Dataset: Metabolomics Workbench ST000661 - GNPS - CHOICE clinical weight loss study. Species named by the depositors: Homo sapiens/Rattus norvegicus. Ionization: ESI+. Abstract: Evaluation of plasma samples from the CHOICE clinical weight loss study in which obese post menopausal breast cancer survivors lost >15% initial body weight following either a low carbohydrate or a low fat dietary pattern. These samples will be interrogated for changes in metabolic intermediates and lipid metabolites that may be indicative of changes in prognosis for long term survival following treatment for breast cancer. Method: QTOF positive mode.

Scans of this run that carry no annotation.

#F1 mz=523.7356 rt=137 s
125.0011; 97 / 184.0743; 999 / 505.3388; 70 / 506.3607; 147

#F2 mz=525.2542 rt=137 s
124.9998; 57 / 184.0736; 999 / 185.0766; 252 / 507.3625; 63

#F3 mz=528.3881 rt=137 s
124.9995; 37 / 127.0110; 25 / 184.0728; 275 / 184.0877; 40 / 185.0796; 148 / 186.0790; 284 / 187.0795; 129 / 427.0097; 107 / 458.1393; 158 / 468.1907; 120 / 469.2616; 88 / 469.2963; 32 / 487.0394; 49 / 487.3151; 65 / 528.3837; 999

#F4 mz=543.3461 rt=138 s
86.0990; 16 / 104.1085; 48 / 125.0046; 11 / 162.9476; 29 / 181.0267; 11 / 192.9560; 9 / 240.1001; 97 / 285.2838; 8 / 286.9389; 11 / 316.9532; 10 / 341.3066; 102 / 346.0129; 13 / 373.1988; 22 / 447.2166; 14 / 459.2233; 24 / 503.2407; 20 / 506.2902; 33 / 506.3592; 30 / 513.8096; 75 / 541.6160; 7 / 541.6414; 15 / 543.3463; 999

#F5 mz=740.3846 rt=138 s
487.2807; 213 / 546.3527; 999 / 740.3829; 159

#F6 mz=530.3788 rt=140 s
104.1079; 14 / 131.0075; 15 / 232.9837; 103 / 341.3062; 126 / 347.3126; 67 / 427.2795; 15 / 471.3057; 341 / 489.2260; 345 / 507.2349; 11 / 530.3790; 999

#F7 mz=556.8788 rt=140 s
250.9919; 92 / 295.1990; 75 / 377.2089; 57 / 428.7576; 999 / 428.7894; 45 / 556.8774; 69

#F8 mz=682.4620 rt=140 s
104.1106; 143 / 203.0014; 69 / 262.0938; 52 / 447.2184; 68 / 487.2802; 241 / 498.1602; 72 / 546.3595; 270 / 554.3378; 840 / 554.3695; 171 / 557.1623; 341 / 562.3298; 153 / 579.1837; 78 / 605.2091; 40 / 614.1797; 60 / 616.1826; 288 / 622.1833; 212 / 622.2698; 117 / 622.2922; 61 / 622.3389; 440 / 622.3503; 195 / 664.2678; 63 / 682.4568; 999

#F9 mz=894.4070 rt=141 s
521.1398; 40 / 594.1726; 98 / 638.1588; 640 / 656.1700; 113 / 894.4016; 999

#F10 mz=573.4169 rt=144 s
104.1092; 160 / 195.0388; 547 / 453.1848; 999 / 457.3733; 335 / 519.4236; 535 / 555.4493; 553

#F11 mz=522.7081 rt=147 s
104.1047; 44 / 124.9960; 48 / 184.0731; 999 / 504.3518; 341 / 506.3496; 98 / 506.3654; 49

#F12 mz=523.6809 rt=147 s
104.1076; 75 / 125.0003; 85 / 184.0736; 999 / 185.0785; 37 / 258.1060; 105 / 341.3055; 67 / 447.2845; 58 / 505.3534; 41 / 506.3644; 828

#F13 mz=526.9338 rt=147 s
86.0997; 96 / 87.1007; 35 / 104.1085; 235 / 105.1119; 109 / 125.0005; 162 / 184.0737; 999 / 185.0777; 461 / 186.0781; 275 / 343.3114; 57 / 506.3630; 69 / 508.3651; 651 / 524.7296; 79 / 525.3830; 48

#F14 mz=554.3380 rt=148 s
104.1058; 152 / 147.0170; 149 / 203.0103; 50 / 355.0793; 99 / 377.0985; 272 / 481.1259; 154 / 506.3036; 118 / 537.1980; 325 / 554.3402; 999

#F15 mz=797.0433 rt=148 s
104.1084; 65 / 184.0725; 66 / 386.0620; 17 / 487.2776; 50 / 506.3517; 32 / 506.3727; 55 / 524.3690; 241 / 535.3652; 28 / 546.3538; 151 / 611.2637; 10 / 626.3057; 44 / 670.3271; 11 / 729.4236; 8 / 785.4381; 35 / 794.5147; 18 / 797.0431; 999

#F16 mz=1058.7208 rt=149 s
184.0735; 22 / 506.3636; 56 / 524.3715; 161 / 538.3950; 17 / 546.3544; 10 / 627.4658; 23 / 797.0397; 11 / 1047.7368; 266 / 1055.3622; 10 / 1058.7266; 999

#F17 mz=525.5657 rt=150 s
86.0988; 71 / 104.1089; 318 / 105.1117; 120 / 125.0005; 118 / 166.0629; 41 / 184.0741; 999 / 185.0765; 483 / 258.1102; 50 / 341.3054; 35 / 342.3096; 117 / 448.2919; 52 / 507.3656; 855 / 523.7158; 123

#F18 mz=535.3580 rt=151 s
104.1081; 119 / 163.0138; 19 / 184.0736; 25 / 195.0593; 22 / 240.1004; 22 / 244.9511; 23 / 330.0352; 34 / 335.6652; 20 / 341.3101; 45 / 342.0327; 19 / 356.2002; 44 / 393.2189; 22 / 431.2417; 37 / 447.2877; 25 / 487.2661; 45 / 490.3171; 173 / 506.3631; 215 / 508.3253; 46 / 524.3718; 23 / 526.3477; 50 / 533.6541; 14 / 535.3562; 999

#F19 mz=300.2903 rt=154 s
59.0630; 118 / 199.1047; 649 / 259.0675; 864 / 265.1786; 999

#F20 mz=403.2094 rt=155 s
195.0363; 30 / 320.1987; 32 / 321.2090; 999 / 339.2183; 107 / 339.2364; 40 / 403.2133; 435

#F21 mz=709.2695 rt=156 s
232.9971; 52 / 324.9074; 106 / 324.9333; 58 / 427.0112; 999 / 445.0245; 106 / 515.2603; 41 / 709.2669; 880

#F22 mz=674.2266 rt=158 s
557.1683; 67 / 614.1841; 485 / 616.1803; 999 / 674.2300; 229

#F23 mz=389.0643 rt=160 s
116.9685; 335 / 134.9791; 46 / 195.0362; 999 / 371.0533; 215 / 389.0659; 65

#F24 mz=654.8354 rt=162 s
337.0251; 47 / 393.0875; 38 / 525.1815; 133 / 581.2439; 467 / 582.2479; 87 / 637.3069; 999 / 638.3118; 302

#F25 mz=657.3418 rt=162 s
525.1755; 34 / 527.1894; 41 / 528.1891; 55 / 557.1606; 35 / 581.2426; 122 / 582.2428; 62 / 583.2526; 113 / 584.2518; 333 / 616.1786; 351 / 637.3085; 225 / 638.3077; 160 / 639.3126; 80 / 640.3167; 999 / 654.3231; 39 / 657.3388; 247

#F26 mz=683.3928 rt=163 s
219.1779; 33 / 525.1945; 31 / 526.1837; 119 / 526.2009; 75 / 581.2425; 56 / 582.2440; 496 / 637.3085; 70 / 638.3114; 999 / 642.3245; 71

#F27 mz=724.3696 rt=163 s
88.0777; 108 / 337.0250; 127 / 393.0875; 225 / 469.1187; 97 / 525.1796; 482 / 581.2446; 976 / 582.3856; 32 / 637.3091; 260 / 664.1843; 35 / 724.3725; 999

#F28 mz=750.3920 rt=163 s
113.0736; 14 / 114.0928; 198 / 184.0736; 6 / 184.0870; 18 / 581.2361; 43 / 616.1664; 11 / 637.3069; 189 / 659.2794; 46 / 690.3568; 35 / 750.3929; 999

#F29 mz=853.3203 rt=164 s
217.0176; 264 / 616.1675; 22 / 617.1827; 17 / 659.2884; 547 / 853.3135; 999

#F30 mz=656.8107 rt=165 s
337.0255; 39 / 525.1780; 76 / 527.1851; 85 / 581.2444; 366 / 582.2499; 66 / 583.2499; 386 / 637.3064; 999 / 639.3129; 939 / 654.3392; 116 / 656.8145; 238

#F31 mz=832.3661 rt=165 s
116.9686; 76 / 195.0363; 999 / 196.0394; 176 / 638.1592; 83

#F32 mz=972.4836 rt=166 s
581.2427; 125 / 637.3049; 999 / 654.3363; 257 / 972.4867; 328

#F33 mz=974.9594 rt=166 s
581.2432; 214 / 637.3073; 999 / 639.3147; 32 / 654.3350; 150 / 659.0693; 44 / 659.2880; 615 / 966.4437; 53 / 974.9583; 668

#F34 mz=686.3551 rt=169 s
369.1834; 68 / 557.2065; 44 / 613.2701; 161 / 669.3349; 999 / 686.3618; 147

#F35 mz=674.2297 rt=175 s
441.9862; 45 / 557.1629; 39 / 614.1811; 338 / 616.1786; 999 / 618.0044; 36 / 638.1693; 43 / 674.2376; 217

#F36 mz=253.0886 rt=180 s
59.0639; 427 / 114.9525; 39 / 116.9687; 747 / 134.9786; 55 / 152.9906; 32 / 195.0361; 999 / 253.0900; 61

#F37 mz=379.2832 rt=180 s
55.0590; 23 / 57.0737; 36 / 84.0925; 22 / 101.0605; 68 / 121.0362; 78 / 141.0983; 19 / 143.1559; 143 / 149.0226; 447 / 195.0392; 72 / 214.9580; 35 / 236.1380; 49 / 237.1764; 37 / 249.0752; 19 / 261.1538; 64 / 319.1927; 71 / 379.2830; 999

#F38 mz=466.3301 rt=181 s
155.0163; 46 / 195.0371; 165 / 196.0417; 78 / 207.0357; 107 / 294.3183; 671 / 312.3160; 33 / 448.3145; 289 / 466.3349; 999

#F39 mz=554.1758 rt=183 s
73.0507; 36 / 207.0312; 88 / 223.0648; 294 / 266.9999; 234 / 281.0515; 212 / 297.0808; 94 / 355.0706; 732 / 369.9506; 40 / 371.1025; 999 / 519.1420; 66 / 537.1503; 67 / 554.1785; 177

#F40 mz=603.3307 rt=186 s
59.0627; 47 / 183.0489; 12 / 229.0071; 54 / 435.1696; 75 / 435.1999; 75 / 543.2319; 125 / 544.3733; 21 / 545.2739; 83 / 603.3344; 999

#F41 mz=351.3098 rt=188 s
116.9683; 22 / 149.0258; 148 / 167.1168; 78 / 197.1286; 114 / 351.3068; 999

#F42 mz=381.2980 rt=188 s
84.0791; 27 / 112.9222; 62 / 116.9680; 24 / 172.9428; 38 / 195.0364; 41 / 280.1816; 24 / 381.2984; 999

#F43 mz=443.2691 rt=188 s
309.2098; 962 / 309.2407; 75 / 323.2256; 92 / 383.2405; 176 / 383.2778; 201 / 443.2753; 999

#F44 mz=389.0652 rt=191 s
116.9686; 309 / 134.9789; 43 / 195.0363; 999 / 371.0547; 175 / 389.0654; 51

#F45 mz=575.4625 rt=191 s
116.9681; 131 / 116.9822; 37 / 125.0982; 93 / 152.9870; 43 / 195.0354; 443 / 231.0403; 53 / 279.2347; 39 / 309.2261; 183 / 381.2621; 53 / 389.3475; 91 / 475.3669; 50 / 487.3811; 51 / 515.2816; 175 / 515.3039; 79 / 515.3221; 79 / 516.3120; 769 / 517.2534; 131 / 517.2637; 114 / 521.4308; 79 / 539.2606; 54 / 539.4455; 250 / 557.4583; 999

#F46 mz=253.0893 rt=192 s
59.0643; 432 / 116.9686; 745 / 134.9788; 60 / 195.0365; 999 / 253.0903; 80

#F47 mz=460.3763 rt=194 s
164.0703; 53 / 176.0716; 57 / 205.9996; 17 / 299.2515; 37 / 309.2081; 155 / 327.2147; 16 / 372.1776; 6 / 377.1880; 18 / 377.2509; 35 / 383.2440; 42 / 400.3237; 18 / 414.3544; 12 / 414.3758; 69 / 414.3997; 56 / 419.2231; 121 / 425.3296; 31 / 442.3743; 180 / 460.3794; 999

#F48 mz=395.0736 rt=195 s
98.9412; 60 / 140.9871; 188 / 201.0446; 999 / 395.0767; 573

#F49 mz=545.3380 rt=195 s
140.9860; 49 / 201.0440; 868 / 219.0567; 40 / 351.3084; 274 / 444.2613; 35 / 485.1127; 41 / 545.3406; 999

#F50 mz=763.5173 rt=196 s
309.2099; 183 / 327.2225; 30 / 383.2505; 105 / 401.2581; 112 / 419.2219; 59 / 419.2456; 19 / 475.3060; 40 / 569.2950; 29 / 635.4933; 124 / 635.5287; 15 / 653.5036; 216 / 667.5137; 30 / 705.4762; 14 / 727.5417; 296 / 763.5172; 999

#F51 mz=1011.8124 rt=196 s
309.2099; 38 / 383.2487; 24 / 635.4976; 23 / 667.5214; 755 / 727.5418; 110 / 1011.8115; 999

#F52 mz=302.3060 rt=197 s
57.0704; 346 / 59.0621; 352 / 67.0526; 125 / 119.0894; 500 / 127.1141; 517 / 217.0216; 450 / 267.1926; 999

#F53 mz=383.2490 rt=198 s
323.2262; 999 / 324.2328; 65 / 341.2350; 71

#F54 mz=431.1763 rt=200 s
116.9685; 208 / 129.0114; 63 / 134.9784; 43 / 161.0372; 167 / 179.0470; 31 / 195.0362; 751 / 225.0063; 49 / 237.0827; 999 / 279.1189; 38 / 431.1756; 666

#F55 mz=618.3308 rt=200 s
232.9815; 42 / 500.1693; 150 / 513.1503; 36 / 517.2521; 144 / 558.1671; 80 / 558.1793; 88 / 559.1699; 777 / 618.3350; 999

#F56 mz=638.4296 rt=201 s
59.0647; 135 / 184.0681; 38 / 195.0383; 26 / 241.0626; 24 / 337.0229; 69 / 353.1862; 18 / 354.1949; 211 / 402.2061; 37 / 443.2561; 39 / 443.3793; 20 / 517.2423; 71 / 518.2562; 135 / 518.2823; 106 / 526.1896; 21 / 526.2106; 150 / 578.1749; 97 / 578.2806; 97 / 582.2320; 23 / 582.2543; 165 / 582.2842; 428 / 594.1716; 91 / 638.4341; 999

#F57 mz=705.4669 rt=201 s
184.0739; 999 / 617.1539; 76 / 617.1749; 177 / 645.1790; 825 / 645.1947; 645 / 663.1911; 628 / 664.4551; 707 / 703.2922; 242

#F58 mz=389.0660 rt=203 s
116.9685; 324 / 134.9793; 44 / 195.0360; 999 / 371.0551; 172 / 389.0649; 54

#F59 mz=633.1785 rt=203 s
483.1385; 46 / 498.1499; 168 / 525.1633; 21 / 532.1616; 27 / 542.1443; 33 / 543.1514; 22 / 544.1579; 22 / 556.1567; 77 / 557.1642; 50 / 559.1328; 28 / 560.1456; 95 / 571.1798; 314 / 573.1537; 72 / 574.1582; 45 / 587.1877; 23 / 613.2262; 23 / 615.1423; 45 / 615.1754; 129 / 615.2224; 29 / 616.1802; 318 / 618.1930; 23 / 633.1793; 999

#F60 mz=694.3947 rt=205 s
500.3750; 999 / 579.5416; 212 / 579.5638; 61 / 616.1735; 126 / 634.1837; 699 / 694.4012; 168
